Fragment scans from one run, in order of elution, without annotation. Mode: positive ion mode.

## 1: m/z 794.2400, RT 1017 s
759.1215 366; 745.0155 999; 523.1643 62; 521.3688 50; 507.0844 307; 506.1490 216; 505.1410 314; 504.0942 160; 449.1437 72; 447.0819 111; 433.1069 103; 432.1234 105; 431.1219 219; 430.1024 56; 429.0871 54; 374.0168 54; 373.1019 134; 358.9684 82; 357.0875 55; 355.1270 64; 300.9946 51; 283.0155 103

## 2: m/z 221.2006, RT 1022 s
204.1884 56; 203.0957 999; 193.1190 175; 192.0919 38; 180.0334 41; 179.0896 194; 175.0942 170; 164.9270 42; 163.1114 162; 161.0728 198; 159.1967 51; 137.0101 79; 132.9990 65; 125.0839 69; 124.0997 31; 112.9718 57; 109.1394 30; 82.1188 34

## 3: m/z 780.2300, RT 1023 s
763.6401 101; 721.6636 221; 521.2624 199; 519.2472 110; 505.2051 89; 447.1454 999; 446.1666 515; 445.1812 619; 431.1312 456; 430.1797 235; 429.1110 319; 373.1145 650; 372.1680 332; 371.1340 678; 357.1497 272; 356.1805 150; 355.1576 337; 343.1332 106; 342.1378 117; 341.0687 181; 225.1216 122; 223.1468 127

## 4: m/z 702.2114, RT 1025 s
685.5029 999; 684.5198 362; 683.7170 177; 667.0931 237; 659.4448 78; 651.0591 84; 643.3890 84; 641.5864 105; 639.2372 56; 617.1202 78; 608.4594 63; 595.1362 594; 594.0425 78; 579.1907 76; 563.0255 135; 557.2198 100; 555.2477 65; 503.2580 361; 499.3242 83; 469.4400 73; 445.1478 64; 227.2123 67

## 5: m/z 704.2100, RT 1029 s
697.3178 164; 696.4815 278; 695.4757 999; 687.5546 278; 686.7170 830; 685.7723 362; 669.3983 388; 668.5717 196; 660.5504 273; 653.4171 237; 646.8446 227; 645.9806 170; 644.2463 332; 643.4778 186; 641.2448 139; 619.3477 612; 615.4670 186; 597.1792 557; 596.2568 155; 569.1881 146; 544.7428 172; 373.2767 138

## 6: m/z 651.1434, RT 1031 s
489.0559 34; 475.0028 340; 429.0869 34; 418.9947 208; 400.9841 644; 359.0283 300; 355.0700 312; 341.0174 304; 299.0612 164; 285.0097 211; 281.0509 173; 266.9991 74; 239.0949 335; 225.0430 312; 221.0842 999; 207.0318 87; 167.0552 128; 149.0448 876; 147.0654 182

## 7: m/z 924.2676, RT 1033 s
429.0879 125; 415.0358 44; 371.1001 36; 359.0280 369; 355.0695 999; 341.0171 405; 299.0615 251; 285.0094 348; 281.0507 289; 266.9989 126; 225.0425 110; 223.0633 133; 221.0840 60; 149.0447 158

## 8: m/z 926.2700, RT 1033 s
361.0253 230; 360.0287 189; 359.0274 371; 357.0670 561; 356.0695 504; 355.0695 999; 343.0158 205; 342.0176 165; 341.0173 448; 300.0606 101; 299.0613 232; 287.0069 101; 286.0087 156; 285.0092 422; 283.0492 100; 282.0505 85; 281.0514 284; 266.9981 216; 225.0432 130; 223.0633 186; 221.0843 97; 149.0447 196

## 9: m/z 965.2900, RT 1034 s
948.7067 491; 947.7866 999; 946.8124 295; 921.7313 239; 907.1974 141; 904.5706 185; 902.5788 162; 880.5473 177; 879.6942 326; 859.7333 152; 799.2111 152; 755.5114 183; 753.6102 323; 743.1353 199; 623.4240 204; 563.2490 150; 557.1647 221; 519.5138 163; 488.9417 131; 455.3071 142; 446.8452 166; 367.2692 186

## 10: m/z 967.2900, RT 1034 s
950.3198 999; 909.3837 206; 904.5819 422; 895.7068 340; 839.8943 225; 835.6249 211; 807.8039 403; 779.4080 267; 778.1180 567; 755.1980 175; 745.1555 199; 743.2923 292; 737.5181 227; 722.6822 463; 681.3834 495; 663.4715 301; 653.3220 256; 633.3932 210; 523.1208 578; 480.2863 200; 440.3658 184; 396.9767 190

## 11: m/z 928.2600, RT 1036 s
893.2178 999; 892.5668 336; 891.5102 165; 505.1599 73; 447.0814 136; 445.2740 64; 433.0438 154; 432.0431 237; 431.0325 637; 430.0331 232; 429.0354 268; 373.0616 166; 372.0516 83; 370.9999 98; 359.0644 83; 358.0140 107; 357.0215 317; 356.0222 158; 355.0127 241; 343.0693 72; 340.9813 61; 283.0844 74

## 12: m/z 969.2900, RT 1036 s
951.7813 999; 933.6050 405; 909.6514 331; 893.6203 371; 884.7428 612; 866.1247 305; 839.5967 293; 833.8597 561; 807.5330 361; 801.4545 535; 800.6082 280; 796.5146 449; 744.4346 301; 713.5472 320; 692.4064 402; 686.5873 368; 648.8109 304; 612.4247 334; 565.5128 866; 523.5154 387; 495.5182 474; 489.4602 599

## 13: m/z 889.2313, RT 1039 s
872.6194 233; 871.7808 774; 870.8412 709; 844.9789 244; 831.4838 763; 830.3512 252; 829.3967 999; 804.6635 860; 801.5531 211; 791.2740 311; 788.6866 246; 759.6581 210; 743.9885 284; 740.2666 270; 729.2322 262; 610.5065 219; 601.3487 241; 453.4744 210; 429.1385 665; 415.6962 264; 355.2168 479; 341.1134 403

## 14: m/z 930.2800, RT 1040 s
895.2341 999

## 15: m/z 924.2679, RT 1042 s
429.0877 116; 415.0365 36; 371.1009 44; 359.0282 381; 355.0697 999; 341.0172 377; 299.0616 261; 285.0092 392; 281.0510 270; 266.9989 107; 225.0427 120; 223.0633 129; 221.0841 62; 167.0553 34; 149.0447 144; 147.0656 34

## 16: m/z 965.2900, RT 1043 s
960.5975 693; 947.5614 999; 945.4545 212; 905.8279 246; 905.0510 211; 902.1506 218; 819.5140 341; 817.1577 234; 813.7458 423; 806.3550 212; 795.6570 460; 697.9191 339; 679.6486 208; 621.6779 480; 544.3077 299; 522.4764 324; 515.1238 203; 485.4554 392; 460.9025 209; 327.1933 283; 325.2747 188; 305.2499 230

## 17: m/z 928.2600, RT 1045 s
893.2699 999; 892.5348 307; 891.1830 81; 655.2106 56; 505.1400 65; 447.3071 108; 433.1920 218; 432.2398 203; 431.1499 490; 430.1265 281; 429.1206 181; 373.0941 138; 372.1768 88; 371.1678 119; 359.1109 73; 358.1537 118; 357.1123 328; 356.1791 185; 355.0916 194; 341.1064 63; 283.1553 63; 268.9590 67

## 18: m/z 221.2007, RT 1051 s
203.1450 999; 193.1967 143; 185.1048 52; 179.1775 224; 177.1599 59; 175.0539 400; 164.9711 88; 164.1725 83; 163.1464 156; 161.1391 411; 160.1716 32; 151.0626 51; 150.1344 95; 147.0965 68; 125.1537 53; 113.1213 92; 111.0866 49; 109.1207 52

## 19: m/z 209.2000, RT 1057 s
192.1247 61; 191.0606 999; 182.1229 465; 181.1176 82; 177.1144 45; 173.0166 42; 167.1067 599; 153.0894 67; 152.0556 193; 151.1115 119; 149.0723 523; 139.1627 139; 121.1071 53

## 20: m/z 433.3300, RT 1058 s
416.2894 260; 415.2253 295; 398.2118 31; 397.1807 30; 389.2402 40; 375.2667 60; 373.1208 60; 345.2806 34; 322.9835 41; 320.9692 77; 307.1714 197; 293.1695 318; 289.0675 999; 275.0566 837; 273.9420 34; 148.9477 238; 141.0519 871; 127.0292 720; 99.0448 184; 85.0879 463

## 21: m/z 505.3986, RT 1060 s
497.0324 999; 488.3061 149; 487.4008 540; 470.3565 70; 469.2654 61; 461.2148 77; 448.1313 63; 447.1624 182; 445.3398 218; 443.2136 70; 431.2781 84; 429.3312 60; 428.3895 58; 421.0989 112; 420.0946 92; 417.3614 137; 415.2236 60; 375.2650 102; 370.9258 120; 345.0234 55; 334.1893 61; 329.2791 60

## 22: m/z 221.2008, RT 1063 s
204.0535 117; 203.0993 999; 193.0428 96; 191.1366 69; 189.1476 61; 179.0242 218; 177.1587 122; 175.0691 260; 163.0175 127; 161.0851 125; 147.0672 63; 125.0052 44; 122.9211 50; 111.0838 55; 109.1203 118; 107.0646 42; 104.9809 35

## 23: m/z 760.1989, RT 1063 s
429.0878 115; 371.1005 59; 359.0279 122; 355.0695 999; 341.0172 136; 299.0614 344; 297.0819 45; 285.0093 274; 281.0508 419; 266.9987 100; 225.0428 163; 223.0635 430; 207.0321 39; 184.0733 72; 149.0448 38

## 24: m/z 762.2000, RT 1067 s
431.0853 123; 361.0257 99; 359.0284 112; 357.0671 900; 356.0702 531; 355.0696 999; 343.0138 126; 341.0161 141; 301.0589 226; 300.0619 171; 299.0613 502; 287.0066 171; 286.0092 131; 285.0093 396; 283.0475 273; 282.0515 220; 281.0509 567; 266.9986 132; 225.0455 298; 224.0640 186; 223.0635 698; 184.0733 201

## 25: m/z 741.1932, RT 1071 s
725.1052 999; 651.1486 45; 637.0875 146; 563.0855 104; 221.0161 68

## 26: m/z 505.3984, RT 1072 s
497.4659 289; 496.8407 639; 488.2872 269; 487.4223 999; 486.8187 133; 469.4232 91; 461.2909 105; 447.1532 236; 445.2012 363; 443.1272 111; 431.2391 77; 421.0976 124; 417.1861 413; 371.1452 98; 357.1451 93; 343.0882 95; 300.1024 110; 299.0471 129; 283.1207 672; 282.1483 291; 281.0255 494; 223.1656 84

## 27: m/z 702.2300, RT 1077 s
361.0252 257; 360.0276 104; 359.0282 201; 357.0670 999; 356.0700 561; 355.0696 853; 343.0147 291; 342.0180 140; 341.0162 230; 301.0590 184; 300.0612 140; 299.0609 303; 287.0064 221; 286.0098 169; 285.0091 374; 283.0476 246; 282.0506 133; 281.0506 394; 266.9988 163; 225.0451 167; 223.0635 337; 149.0447 152

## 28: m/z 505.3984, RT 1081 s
497.5821 264; 496.9324 794; 488.2369 428; 487.3709 999; 470.3982 117; 469.6713 136; 447.3418 196; 446.1989 143; 445.1444 312; 443.2932 134; 420.3306 104; 417.2631 334; 407.2014 85; 403.6864 86; 393.2939 87; 375.2178 87; 361.2540 94; 329.3076 133; 301.1978 84; 283.1293 87; 282.3177 102; 280.9806 135

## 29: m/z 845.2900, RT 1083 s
828.5916 85; 827.6132 482; 826.7669 102; 820.3027 83; 801.3006 101; 788.3572 93; 787.4509 82; 785.6144 338; 760.3132 213; 757.0435 999; 731.7782 114; 715.5305 88; 713.1183 87; 699.8719 85; 687.4243 128; 683.1439 330; 623.1747 93; 589.2805 88; 560.7462 86; 549.0514 93; 497.3194 112; 265.1535 117

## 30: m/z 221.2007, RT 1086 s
203.0565 999; 193.0105 157; 179.1558 170; 176.9219 107; 175.1880 203; 165.1032 67; 164.1302 75; 163.1006 160; 161.1189 287; 159.0331 89; 150.0983 61; 136.1415 45; 133.0063 52; 125.0737 45; 121.0394 52; 112.9682 34

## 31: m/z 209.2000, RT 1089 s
192.1344 85; 191.0090 999; 182.1547 248; 181.1306 83; 173.1270 34; 167.0746 422; 163.0351 76; 153.1118 79; 152.1228 102; 148.9695 340; 139.0102 121; 135.0778 35; 133.0513 37; 112.9917 37; 83.1151 38

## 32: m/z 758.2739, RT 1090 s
429.0881 217; 415.0366 31; 400.9836 34; 371.1008 56; 359.0282 503; 355.0698 999; 341.0173 534; 299.0616 208; 285.0094 281; 281.0509 229; 266.9988 109; 239.0948 36; 225.0428 125; 223.0636 157; 221.0843 91; 207.0322 31; 184.0733 94; 149.0448 145

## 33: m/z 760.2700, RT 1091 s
431.0858 267; 361.0258 453; 360.0277 251; 359.0283 472; 357.0671 999; 356.0699 555; 355.0699 999; 343.0151 546; 342.0171 290; 341.0174 521; 301.0593 157; 299.0618 237; 287.0062 185; 285.0096 352; 283.0486 181; 281.0509 357; 266.9991 133; 225.0439 212; 223.0641 227; 221.0844 126; 184.0731 398; 149.0446 303

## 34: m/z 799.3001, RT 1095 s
781.6212 999; 768.7361 210; 763.5879 235; 755.1644 363; 753.6243 238; 741.5953 247; 740.9423 281; 739.3256 390; 727.4641 164; 725.4415 285; 724.4570 170; 714.4979 550; 705.3738 190; 671.2858 168; 669.5412 507; 667.3163 167; 613.5063 214; 533.7430 219; 519.3567 233; 439.3209 163; 387.2836 269; 383.3433 241

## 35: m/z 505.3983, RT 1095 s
334.3828 536; 305.0775 495; 254.7561 532; 152.0818 490; 137.1309 611; 133.0863 999

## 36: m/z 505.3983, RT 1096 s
498.9089 77; 497.4151 411; 496.7822 999; 491.9122 150; 488.2330 323; 487.4720 884; 486.8173 158; 477.2878 96; 470.2567 116; 459.3643 136; 447.3942 140; 445.1458 252; 441.8175 95; 431.2086 132; 421.0333 132; 419.9193 158; 417.2616 210; 387.0488 88; 385.1957 78; 285.1014 82; 283.0829 177; 281.0511 87

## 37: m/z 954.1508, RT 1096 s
742.9728 281; 728.9218 999; 668.9547 238; 654.9030 493; 608.9885 104; 594.9355 508; 534.9691 387; 460.9511 367; 418.9946 102; 400.9841 280; 359.0278 91; 344.9758 174; 341.0173 110; 326.9653 111; 299.0614 133; 281.0510 165; 239.0949 85; 225.0430 115; 221.0841 232; 167.0553 120; 149.0447 693; 147.0656 146

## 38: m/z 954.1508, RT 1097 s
936.9676 87; 921.0598 183; 919.0513 256; 905.0588 999; 847.0673 46; 831.0577 199; 817.0128 140

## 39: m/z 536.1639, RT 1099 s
503.1074 36; 415.0367 581; 359.0285 137; 355.0699 34; 344.9765 203; 341.0176 156; 326.9658 112; 299.0616 822; 281.0510 999; 239.0951 48; 225.0430 38; 223.0637 112; 221.0844 146; 167.0555 85; 149.0448 530; 147.0657 109

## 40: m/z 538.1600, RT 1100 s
417.0345 941; 416.0371 202; 415.0358 167; 361.0256 199; 346.9736 282; 345.9766 101; 344.9757 116; 343.0151 207; 328.9623 156; 301.0588 896; 300.0620 373; 299.0614 776; 283.0482 999; 282.0514 449; 281.0510 930; 223.0653 145; 221.0842 180; 167.0554 138; 151.0414 216; 150.0437 129; 149.0448 932; 147.0656 161

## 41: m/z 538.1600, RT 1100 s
521.2256 999; 520.4622 297; 519.6644 41; 505.1778 496; 504.1898 107; 283.1082 152; 282.1173 79; 281.1247 127

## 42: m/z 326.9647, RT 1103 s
318.1169 317; 309.1954 999; 291.1508 262; 285.1650 296; 283.1790 157; 282.2107 258; 281.2485 504; 266.9995 745; 251.1542 304; 239.0554 395; 225.1064 251; 220.8855 187; 217.2684 154; 215.0084 141; 210.9690 176; 197.1086 256; 176.9301 147; 139.0242 163; 137.0505 307; 133.0565 346; 123.0526 272; 99.0163 129

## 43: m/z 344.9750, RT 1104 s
328.3815 461; 327.3399 999; 317.2598 131; 309.3023 140; 304.3492 110; 303.2759 110; 299.3648 180; 287.2473 158; 286.3218 164; 285.0892 217; 271.2836 246; 267.1239 131; 263.2716 112; 257.1964 126; 255.2534 137; 243.2608 102; 209.2183 149; 201.0720 145; 197.1877 147; 183.1579 184; 165.2002 176; 153.1714 121

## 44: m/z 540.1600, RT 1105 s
419.0317 818; 418.0341 229; 417.0347 300; 361.0258 152; 348.9706 193; 346.9733 211; 345.0134 144; 303.0559 375; 302.0590 344; 301.0585 967; 300.0612 213; 299.0611 232; 285.0451 428; 284.0484 367; 283.0481 999; 282.0509 320; 281.0509 312; 223.0788 148; 151.0414 515; 150.0437 136; 149.0447 660; 147.0655 144

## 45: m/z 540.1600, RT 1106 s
523.1205 999; 522.5043 150; 507.0741 475; 506.1662 44; 300.9945 32; 284.9984 70; 284.0189 50; 282.9998 124; 282.0219 37; 280.9898 36

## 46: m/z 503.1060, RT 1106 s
415.0366 538; 359.0282 180; 344.9763 428; 341.0175 209; 326.9657 253; 299.0616 694; 281.0510 817; 239.0950 86; 221.0843 250; 167.0554 153; 149.0448 999; 147.0657 216

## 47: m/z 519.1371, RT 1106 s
415.0364 251; 359.0285 118; 344.9758 313; 341.0173 121; 326.9659 184; 299.0614 893; 281.0508 999; 280.2627 33; 239.0942 74; 225.0428 54; 223.0640 60; 221.0841 171; 167.0551 88; 149.0446 673; 147.0656 127

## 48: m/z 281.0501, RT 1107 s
268.7788 150; 267.0148 133; 265.0922 316; 264.2682 93; 263.2196 999; 245.2439 182; 235.2580 239; 223.1933 103; 221.1284 363; 219.0619 87; 217.2479 157; 209.2467 64; 207.0269 96; 193.0886 108; 182.1637 142; 168.1530 236; 166.8522 71; 165.0844 64; 133.0402 58; 128.1719 79; 122.9947 74; 104.9751 78

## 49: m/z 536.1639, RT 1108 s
503.1066 33; 415.0364 588; 359.0283 134; 355.0700 35; 344.9762 215; 341.0174 158; 326.9654 116; 299.0614 836; 281.0508 999; 239.0948 50; 225.0430 37; 223.0635 120; 221.0842 153; 167.0553 86; 149.0447 541; 147.0655 115

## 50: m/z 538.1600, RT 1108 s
417.0341 999; 416.0365 148; 415.0351 130; 361.0251 174; 346.9731 273; 344.9753 117; 343.0150 213; 341.0172 86; 328.9628 141; 301.0585 860; 300.0616 317; 299.0612 679; 283.0479 958; 282.0511 379; 281.0507 855; 223.0656 133; 221.0840 157; 167.0553 134; 151.0414 250; 150.0435 114; 149.0446 898; 147.0652 171

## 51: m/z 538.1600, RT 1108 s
521.0556 999; 505.0996 407; 283.0285 116; 282.0460 49; 281.0028 84

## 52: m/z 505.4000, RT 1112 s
417.0342 903; 416.0384 115; 415.0336 96; 361.0255 174; 346.9732 290; 344.9761 123; 343.0151 180; 328.9628 187; 326.9648 76; 301.0587 450; 300.0608 154; 299.0613 368; 283.0478 509; 282.0507 202; 281.0508 429; 223.0803 96; 221.0841 184; 167.0555 146; 151.0413 259; 150.0437 122; 149.0447 999; 147.0654 172

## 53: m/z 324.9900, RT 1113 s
324.9861 999; 267.1206 6

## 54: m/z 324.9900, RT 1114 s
308.1068 45; 307.2560 999; 293.2244 53; 283.3229 77; 267.2135 163; 265.2242 269; 263.2267 54; 261.2265 58; 253.2180 45; 251.1500 59; 221.1892 53; 209.0726 99; 207.1320 44; 182.7968 65; 181.0399 89; 179.0762 40; 177.1766 37; 165.1397 64; 139.1136 76; 137.0123 119; 127.0922 51; 123.0180 137

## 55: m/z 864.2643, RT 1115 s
818.6700 32; 795.3651 31; 650.3765 33; 510.2118 33; 429.0906 117; 415.0359 63; 371.1001 56; 359.0281 304; 355.0692 999; 341.0172 350; 299.0615 282; 285.0098 294; 281.0504 310; 274.1078 34; 266.9983 130; 237.0790 713; 235.7720 36; 225.0428 100; 223.0634 120; 221.0842 65; 149.0446 167; 139.0170 34

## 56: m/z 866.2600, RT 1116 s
831.2531 305; 817.1472 999; 815.5300 58; 579.2507 131; 578.3934 55; 577.4432 54; 505.1834 181; 504.1300 82; 503.1042 123; 447.2120 123; 446.2736 76; 445.1511 96; 431.1566 154; 430.1707 81; 429.1467 96; 373.2216 84; 372.2019 57; 371.1310 113; 357.1414 387; 356.1667 282; 355.1333 537; 281.0944 109

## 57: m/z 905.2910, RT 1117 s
888.7608 489; 887.6917 999; 886.8257 186; 884.9480 57; 861.3476 152; 847.2780 60; 845.3237 130; 844.5898 167; 843.5358 71; 842.1014 74; 820.0017 176; 817.0992 422; 787.3410 67; 775.4626 99; 742.9288 104; 683.0337 169; 459.1355 56; 442.0770 67; 385.2786 56; 369.1862 63; 353.1788 63; 341.3647 71

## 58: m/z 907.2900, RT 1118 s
896.1232 155; 890.7988 240; 889.7400 999; 878.6679 118; 861.3256 197; 846.8758 169; 844.0875 126; 819.2019 593; 818.3138 111; 745.0443 156; 744.2780 187; 730.8958 132; 727.5931 147; 723.1190 121; 684.9541 264; 683.9013 230; 663.6442 113; 650.4565 134; 625.0490 112; 575.1823 132; 564.8907 112; 341.2206 155

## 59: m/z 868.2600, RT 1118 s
736.4337 358; 711.5555 376; 502.3286 383; 446.0228 402; 394.4071 371; 361.0288 531; 357.0654 988; 356.0739 735; 355.0690 765; 343.0168 879; 327.6543 333; 306.7018 343; 295.9687 319; 237.0794 999; 190.8814 365; 154.1752 373

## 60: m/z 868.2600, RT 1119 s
833.1558 364; 819.0511 999; 816.9532 55; 581.1182 82; 580.0773 55; 579.2137 74; 507.1559 98; 506.1472 80; 505.1046 101; 448.1448 64; 447.0881 110; 445.0343 61; 433.1722 66; 432.1450 64; 431.1797 136; 373.0809 100; 372.1462 63; 359.1277 142; 358.0784 169; 357.0443 479; 356.0690 256; 355.0840 314

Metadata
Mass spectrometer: LTQ Velos ETD
Run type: blank
Method: LC-MS/MS lipidomics, positive mode
Project: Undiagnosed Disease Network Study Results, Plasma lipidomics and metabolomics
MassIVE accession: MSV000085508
